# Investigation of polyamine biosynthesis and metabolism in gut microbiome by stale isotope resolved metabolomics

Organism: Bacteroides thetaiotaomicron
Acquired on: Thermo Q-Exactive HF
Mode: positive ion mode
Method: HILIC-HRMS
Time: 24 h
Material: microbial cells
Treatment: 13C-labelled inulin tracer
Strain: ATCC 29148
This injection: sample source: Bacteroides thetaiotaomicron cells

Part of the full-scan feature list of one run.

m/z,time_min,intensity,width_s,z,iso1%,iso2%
427.5984,2.69,3.1e5,20,-,-,-
728.6386,2.70,3.1e5,31,1,47,-
586.5399,2.72,4.5e5,49,-,-,-
134.1061,2.72,4.0e5,20,-,-,-
87.1003,2.73,6.2e5,30,-,-,-
310.3101,2.74,1.2e6,71,1,25,-
517.4208,2.74,7.2e5,22,-,-,-
546.3058,2.74,6.0e5,20,-,-,-
170.0811,2.74,4.8e5,53,-,-,-
362.9864,2.74,4.4e5,22,-,-,-
508.5450,2.74,4.1e5,16,-,-,-
332.8712,2.74,3.3e5,26,-,-,-
374.3626,2.75,1.3e6,49,-,-,-
132.1078,2.75,6.4e5,12,-,-,-
146.1175,2.75,5.1e5,38,-,-,-
133.0318,2.75,4.5e5,28,-,-,-
132.1878,2.75,3.2e5,14,-,-,-
376.2227,2.75,3.1e5,27,-,-,-
426.8690,2.75,2.5e5,14,-,-,-
132.0156,2.76,3.0e5,6,-,-,-
131.0816,2.81,4.5e5,52,-,-,-
160.1331,2.81,4.0e5,32,-,-,-
375.3660,2.81,3.6e5,46,-,-,-
359.2900,2.81,2.7e5,23,-,-,-
195.0877,2.82,4.6e5,27,-,-,-
346.3313,2.86,6.8e5,46,-,-,-
263.1387,2.87,1.0e6,14,1,20,-
278.6872,2.87,8.9e5,49,-,-,-
356.3521,2.87,7.5e5,44,-,-,-
132.0963,2.87,5.7e5,14,-,-,-
316.1873,2.87,5.5e5,11,-,-,-
374.2283,2.87,3.8e5,9,-,-,-
253.1544,2.87,2.7e5,50,-,-,-
198.1320,2.88,2.9e5,12,-,-,-
300.1551,2.91,2.8e5,9,-,-,-
195.1128,2.92,1.5e6,21,1,13,-
233.1495,2.92,1.1e6,10,-,-,-
360.2124,2.92,6.4e5,9,-,-,-
160.0968,2.92,3.1e5,11,-,-,-
192.0688,2.92,2.7e5,9,-,-,-
267.1337,2.92,2.6e5,11,-,-,-
229.1182,2.93,2.5e6,10,1,12,-
343.1977,2.93,7.5e5,12,-,-,-
185.1284,2.93,5.8e5,25,-,-,-
167.0814,2.93,4.9e5,17,-,-,-
242.1497,2.93,4.2e5,15,-,-,-
330.1656,2.93,3.4e5,11,-,-,-
261.0902,2.93,3.2e5,10,-,-,-
317.1816,2.93,2.9e5,12,-,-,-
286.1759,2.94,1.2e6,12,1,15,-
247.1112,2.94,7.2e5,15,-,-,-
259.1133,2.94,6.0e5,31,-,-,-
290.1708,2.94,4.8e5,10,-,-,-
304.8751,2.94,4.1e5,4,-,-,-
260.1604,2.95,1.5e6,9,1,11,-
227.1025,2.95,1.5e6,12,-,-,-
269.1606,2.95,1.3e6,12,-,-,-
246.1447,2.95,1.2e6,13,1,15,-
223.1076,2.95,4.3e5,14,-,-,-
206.1386,2.95,3.8e5,13,-,-,-
163.1157,2.95,3.8e5,23,-,-,-
183.1128,2.95,3.3e5,16,-,-,-
258.1446,2.95,2.6e5,11,-,-,-
158.0811,2.96,7.3e5,16,-,-,-
239.1137,2.96,6.1e5,14,-,-,-
119.0898,2.96,4.9e5,23,-,-,-
102.0553,2.96,3.5e5,29,-,-,-
329.1816,2.96,3.5e5,13,-,-,-
326.1819,2.96,3.5e5,12,-,-,-
286.1394,2.96,3.5e5,11,-,-,-
142.0862,2.96,3.4e5,22,-,-,-
221.0955,2.96,3.4e5,7,-,-,-
358.1971,2.96,3.3e5,11,-,-,-
315.1659,2.96,2.9e5,11,-,-,-
319.3033,2.96,2.7e5,47,-,-,-
469.2404,2.96,2.6e5,10,-,-,-
351.1759,2.96,2.6e5,10,-,-,-
294.1443,2.96,2.6e5,14,-,-,-
132.1078,2.97,4.2e5,7,-,-,-
213.1062,2.98,2.5e5,15,-,-,-
276.1552,2.99,3.1e5,14,-,-,-
138.0549,2.99,2.8e5,26,-,-,-
643.6059,3.00,3.9e5,18,-,-,-
213.0868,3.00,2.7e5,18,-,-,-
172.0062,3.01,6.1e5,12,-,-,-
134.0812,3.01,5.1e5,19,-,-,-
146.0811,3.01,4.3e5,19,-,-,-
201.1232,3.01,4.3e5,17,-,-,-
132.1091,3.01,3.6e5,5,-,-,-
332.1813,3.01,2.9e5,14,-,-,-
226.1184,3.01,2.8e5,20,-,-,-
261.1232,3.02,2.8e6,17,1,15,-
212.1028,3.02,2.3e6,15,-,-,-
59.0611,3.02,1.4e6,43,-,-,-
255.1450,3.02,7.9e5,14,-,-,-
272.1603,3.02,7.1e5,15,-,-,-
130.0863,3.02,6.5e5,18,-,-,-
60.0563,3.02,5.8e5,32,-,-,-
220.1178,3.02,4.8e5,12,-,-,-
157.0971,3.02,4.1e5,20,-,-,-
